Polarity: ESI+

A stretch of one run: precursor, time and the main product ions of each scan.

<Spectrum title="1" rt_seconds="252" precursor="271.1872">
<Mz>197.142 211.088 211.108 234.120 271.188</Mz>
<abundance>6 6 8 8 100</abundance>
</Spectrum>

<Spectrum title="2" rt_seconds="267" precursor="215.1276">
<Mz>105.055 106.058 123.071 136.067 141.069 146.056 171.101 174.104 180.001 182.975 184.076 191.048 193.006 193.104 194.945 203.081 208.084</Mz>
<abundance>100 11 5 8 11 8 7 5 10 7 15 11 8 9 9 7 8</abundance>
</Spectrum>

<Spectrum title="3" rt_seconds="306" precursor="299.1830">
<Mz>84.963 85.030 85.070 110.977 112.993 152.986 153.070 159.012 165.112 168.031 207.096 237.151 239.142 249.095 251.066 253.177 254.178 262.218 263.201 268.152 279.082 279.243 283.184 284.181 289.138 297.210 297.231 299.185</Mz>
<abundance>10 8 6 5 6 7 6 7 7 7 5 7 5 6 5 9 6 8 6 7 7 5 6 6 9 5 9 100</abundance>
</Spectrum>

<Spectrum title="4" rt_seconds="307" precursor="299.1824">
<Mz>79.049 91.053 130.062 145.026 145.984 151.113 157.025 174.002 187.014 191.139 192.999 199.143 221.063 240.005 245.294 253.192 255.191 261.221 262.224 266.113 274.331 279.248 280.238 281.198 283.063 290.073 297.156 299.183</Mz>
<abundance>10 10 6 7 9 8 10 10 7 6 9 8 6 8 12 10 6 17 8 9 10 7 8 7 8 11 7 100</abundance>
</Spectrum>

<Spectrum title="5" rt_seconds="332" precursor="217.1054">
<Mz>97.982 159.113 177.018 192.987 211.008 215.121 217.102</Mz>
<abundance>6 8 6 5 6 8 100</abundance>
</Spectrum>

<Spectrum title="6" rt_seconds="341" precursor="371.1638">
<Mz>181.083 185.093 212.911 247.945 248.934 254.927 261.086 276.956 289.179 294.936 311.208 314.255 324.025 324.188 325.824 327.197 327.958 328.164 330.941 338.748 347.010 349.003 351.228 352.269 353.249 355.302 358.015 371.161</Mz>
<abundance>4 9 8 7 5 7 5 6 8 4 8 8 7 5 6 5 10 6 4 8 4 10 6 5 7 6 10 100</abundance>
</Spectrum>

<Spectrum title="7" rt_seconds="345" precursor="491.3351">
<Mz>127.077 167.065 191.954 216.133 239.088 249.128 258.993 263.999 266.002 277.002 283.705 295.020 365.150 383.155 393.119 401.161 403.179 419.177 419.218 421.181 437.188 439.157 442.196 443.096 447.235 455.305 487.090 491.340</Mz>
<abundance>8 10 14 8 13 10 11 16 10 8 9 8 12 13 12 14 10 32 8 11 45 9 8 9 10 8 10 100</abundance>
</Spectrum>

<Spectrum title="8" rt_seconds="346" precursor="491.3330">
<Mz>95.016 148.060 223.149 281.973 366.143 372.032 382.244 383.171 399.380 401.171 419.178 420.179 421.165 433.893 434.953 437.188 438.188 439.189 442.192 443.204 444.407 447.163 447.193 460.195 482.760 488.288 488.377 491.337</Mz>
<abundance>6 7 7 6 6 6 7 8 6 21 67 25 8 8 6 33 16 8 34 14 7 7 8 8 7 7 7 100</abundance>
</Spectrum>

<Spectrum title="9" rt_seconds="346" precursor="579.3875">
<Mz>93.069 131.085 161.927 169.063 176.933 211.149 220.975 221.135 265.943 303.157 316.966 357.057 409.218 432.104 449.218 473.218 476.822 484.587 492.143 497.200 500.590 530.613 535.545 555.588 564.322 573.200 576.113 579.386</Mz>
<abundance>7 4 7 5 5 9 6 5 5 4 7 6 5 8 6 5 6 5 5 6 5 7 5 9 5 7 5 100</abundance>
</Spectrum>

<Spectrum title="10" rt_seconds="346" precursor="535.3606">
<Mz>89.058 133.084 235.026 247.032 258.997 268.986 269.053 278.145 308.144 393.078 407.076 409.248 442.208 457.204 461.189 469.147 478.508 479.194 487.111 487.181 487.798 490.005 492.210 496.049 513.229 521.151 531.464 535.359</Mz>
<abundance>7 6 6 8 6 7 7 5 5 6 6 6 5 6 6 4 5 7 5 7 6 5 5 5 5 6 5 100</abundance>
</Spectrum>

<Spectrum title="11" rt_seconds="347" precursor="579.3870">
<Mz>83.087 91.054 136.923 175.095 202.058 212.954 238.166 249.011 356.129 402.176 409.811 420.122 446.210 453.115 459.102 481.457 518.796 531.194 553.322 557.275 562.340 563.220 567.284 569.073 576.358 577.349 577.442 579.386</Mz>
<abundance>6 9 8 6 6 7 6 6 6 8 9 7 7 7 6 6 8 7 7 7 6 7 6 6 6 6 7 100</abundance>
</Spectrum>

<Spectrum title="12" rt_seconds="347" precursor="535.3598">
<Mz>153.820 167.919 177.038 214.949 223.126 279.115 301.016 322.225 345.190 353.248 363.109 372.160 409.663 419.161 420.117 431.021 452.850 479.369 479.441 490.214 494.328 503.362 511.030 512.667 515.121 515.199 533.353 535.358</Mz>
<abundance>7 8 12 7 8 7 10 6 6 7 7 9 10 6 8 7 8 6 8 7 6 7 6 7 6 6 6 100</abundance>
</Spectrum>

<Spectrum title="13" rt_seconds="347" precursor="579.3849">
<Mz>103.051 116.998 123.070 199.992 209.075 211.030 217.112 219.031 221.058 245.065 284.955 313.167 356.263 386.987 410.885 419.304 453.059 475.178 481.079 514.532 518.149 526.382 527.538 544.265 546.799 559.260 565.053 579.385</Mz>
<abundance>6 7 6 11 6 8 6 9 8 6 6 7 7 6 10 8 8 6 6 10 7 8 9 7 8 11 7 100</abundance>
</Spectrum>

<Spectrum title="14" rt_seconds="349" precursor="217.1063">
<Mz>80.946 87.043 146.994 149.100 155.092 168.953 185.099 193.927 193.998 206.071 217.104</Mz>
<abundance>7 7 7 7 7 6 8 6 5 10 100</abundance>
</Spectrum>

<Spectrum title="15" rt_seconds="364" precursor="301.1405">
<Mz>83.082 85.110 121.006 206.004 216.997 237.081 245.082 257.111 263.074 275.091 277.020 281.154 282.274 283.285 284.260 293.172 299.199 301.143</Mz>
<abundance>10 19 11 7 6 7 6 6 8 8 7 9 6 5 5 6 8 100</abundance>
</Spectrum>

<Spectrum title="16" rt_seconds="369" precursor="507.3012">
<Mz>80.953 121.064 134.087 169.083 177.108 199.091 204.900 208.210 210.115 274.936 278.965 309.102 322.023 357.002 361.860 393.681 415.174 417.200 419.971 433.192 433.229 438.182 447.944 451.198 456.198 457.508 504.801 507.303</Mz>
<abundance>8 8 10 7 11 9 8 9 10 8 7 8 8 8 7 8 9 8 9 10 9 9 8 15 8 8 29 100</abundance>
</Spectrum>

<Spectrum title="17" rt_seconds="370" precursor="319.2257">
<Mz>82.944 135.112 137.097 144.024 160.058 181.969 196.930 203.061 213.220 236.104 248.111 261.061 277.003 287.692 297.097 299.147 308.209 319.224</Mz>
<abundance>3 6 4 6 6 4 6 3 6 5 4 5 4 6 6 10 4 100</abundance>
</Spectrum>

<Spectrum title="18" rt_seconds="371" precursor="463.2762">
<Mz>85.101 127.145 133.084 135.120 146.094 159.100 200.095 202.104 209.122 273.025 289.220 312.102 341.335 363.181 365.218 379.051 393.195 397.187 415.181 433.203 434.160 445.381 448.064 456.211 460.773 461.292 461.773 463.279</Mz>
<abundance>9 4 5 5 7 4 4 4 9 4 6 4 6 6 4 5 6 4 21 9 4 6 7 9 5 5 7 100</abundance>
</Spectrum>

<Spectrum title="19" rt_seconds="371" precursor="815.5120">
<Mz>152.997 229.075 271.153 324.266 383.950 401.003 413.261 420.046 449.319 470.150 480.940 506.755 519.267 533.342 541.780 549.812 592.131 627.107 643.387 657.056 667.058 689.402 726.109 729.380 739.249 745.865 771.035 815.517</Mz>
<abundance>6 7 6 6 5 5 5 6 5 5 5 7 5 5 5 5 6 5 5 5 6 8 6 6 5 6 5 100</abundance>
</Spectrum>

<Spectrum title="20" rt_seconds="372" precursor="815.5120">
<Mz>138.061 149.054 171.067 243.116 281.191 299.081 386.120 391.303 392.206 403.175 435.226 441.249 456.247 482.179 511.333 515.007 569.333 579.346 653.412 677.855 689.394 725.996 730.406 763.881 787.987 811.466 811.557 815.515</Mz>
<abundance>4 4 6 4 4 4 4 4 4 4 5 4 4 5 5 5 4 5 4 4 4 5 8 4 4 4 6 100</abundance>
</Spectrum>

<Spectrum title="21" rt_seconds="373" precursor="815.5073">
<Mz>193.056 215.085 267.109 295.024 315.171 319.211 354.962 373.978 383.236 435.230 470.993 483.308 495.309 507.289 511.292 557.130 709.316 713.473 767.479 785.874 787.098 794.522 801.439 812.493 812.548 813.266 813.523 815.514</Mz>
<abundance>5 4 4 4 4 5 4 3 4 4 5 5 6 3 6 4 5 4 4 4 4 6 6 4 4 5 5 100</abundance>
</Spectrum>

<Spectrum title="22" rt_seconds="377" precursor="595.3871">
<Mz>85.028 89.058 111.076 133.087 171.062 219.028 230.141 297.894 315.171 349.215 367.247 381.261 398.227 437.238 454.271 462.738 469.250 533.104 546.275 547.249 566.638 581.775 592.672 592.850 593.289 593.333 593.382 595.382</Mz>
<abundance>6 9 6 10 13 5 7 6 8 7 6 7 5 7 7 7 7 7 7 5 9 5 6 5 7 6 7 100</abundance>
</Spectrum>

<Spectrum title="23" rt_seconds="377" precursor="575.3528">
<Mz>80.946 227.174 251.097 335.270 347.221 349.202 353.264 390.966 447.130 448.100 453.049 456.232 463.018 480.175 486.095 495.111 501.293 524.655 529.376 531.257 534.123 534.229 538.027 538.284 543.297 573.142 573.358 575.356</Mz>
<abundance>7 15 7 10 7 7 6 10 6 8 6 8 7 6 10 8 9 6 7 8 6 6 7 8 6 10 12 100</abundance>
</Spectrum>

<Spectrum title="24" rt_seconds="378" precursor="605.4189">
<Mz>80.946 158.994 163.105 199.092 245.059 275.011 312.138 333.055 377.270 383.338 407.967 415.229 431.235 438.225 445.368 466.153 493.519 520.929 530.202 549.996 551.206 561.224 580.024 586.027 602.865 602.910 603.025 605.421</Mz>
<abundance>6 7 4 6 10 5 6 5 5 4 7 10 7 6 7 5 5 5 6 5 7 5 7 11 5 8 5 100</abundance>
</Spectrum>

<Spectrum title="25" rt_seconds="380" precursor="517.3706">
<Mz>82.028 131.064 231.112 245.134 251.177 254.918 262.253 271.204 308.154 311.266 324.960 361.240 421.243 430.660 443.240 443.532 450.673 457.104 464.342 467.688 470.219 495.140 496.274 497.376 499.047 514.302 514.812 517.375</Mz>
<abundance>7 7 10 7 8 8 7 6 7 7 6 6 10 8 5 6 7 7 10 11 7 6 8 6 5 6 5 100</abundance>
</Spectrum>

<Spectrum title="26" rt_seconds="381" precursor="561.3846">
<Mz>134.090 159.116 162.921 169.049 171.060 176.962 238.047 281.952 292.876 302.181 330.025 339.143 355.207 361.087 370.199 371.275 401.906 406.211 409.233 412.891 481.259 502.719 521.784 527.304 531.173 546.744 549.868</Mz>
<abundance>100 76 43 57 100 68 100 76 59 59 51 62 49 46 51 87 46 43 59 43 57 73 70 57 57 57 59</abundance>
</Spectrum>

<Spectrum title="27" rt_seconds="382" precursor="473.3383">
<Mz>81.071 109.098 111.076 135.120 175.109 177.167 186.093 208.045 225.058 289.188 296.989 300.258 305.157 311.947 332.196 358.103 369.279 371.284 394.194 398.054 409.335 411.185 413.027 435.332 437.196 442.697 449.000 473.340</Mz>
<abundance>8 8 8 9 7 7 7 6 11 9 7 7 10 9 7 10 10 10 14 8 7 7 9 6 6 9 6 100</abundance>
</Spectrum>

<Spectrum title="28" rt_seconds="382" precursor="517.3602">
<Mz>133.062 165.048 187.111 189.110 190.130 237.107 245.074 245.142 256.967 320.035 356.416 373.222 389.008 397.317 432.252 433.161 441.294 447.223 449.189 451.266 455.328 465.239 467.974 469.305 474.188 496.816 514.417 515.210</Mz>
<abundance>65 54 73 78 51 57 62 81 46 62 70 59 54 68 70 92 51 57 46 49 59 100 54 46 59 51 59 49</abundance>
</Spectrum>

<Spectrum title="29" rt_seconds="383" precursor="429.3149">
<Mz>109.103 121.103 135.006 159.116 179.034 179.110 198.097 217.000 219.156 232.141 243.169 271.181 317.259 329.307 340.233 347.090 366.994 380.943 384.379 388.082 400.710 404.268 408.449 426.717 427.168 427.302 427.359 429.316</Mz>
<abundance>7 6 5 8 6 5 6 5 6 6 6 7 6 5 7 5 6 6 5 6 5 7 8 6 6 10 8 100</abundance>
</Spectrum>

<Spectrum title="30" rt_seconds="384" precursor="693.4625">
<Mz>97.101 123.116 211.148 355.012 380.715 397.124 415.196 421.243 426.761 463.032 500.966 503.999 517.259 520.310 529.285 535.215 598.109 603.667 612.024 619.358 621.033 628.877 659.182 675.446 690.410 690.912 691.439 693.469</Mz>
<abundance>4 5 5 5 4 4 5 5 9 4 7 5 4 5 5 4 4 5 4 5 8 6 4 4 4 5 4 100</abundance>
</Spectrum>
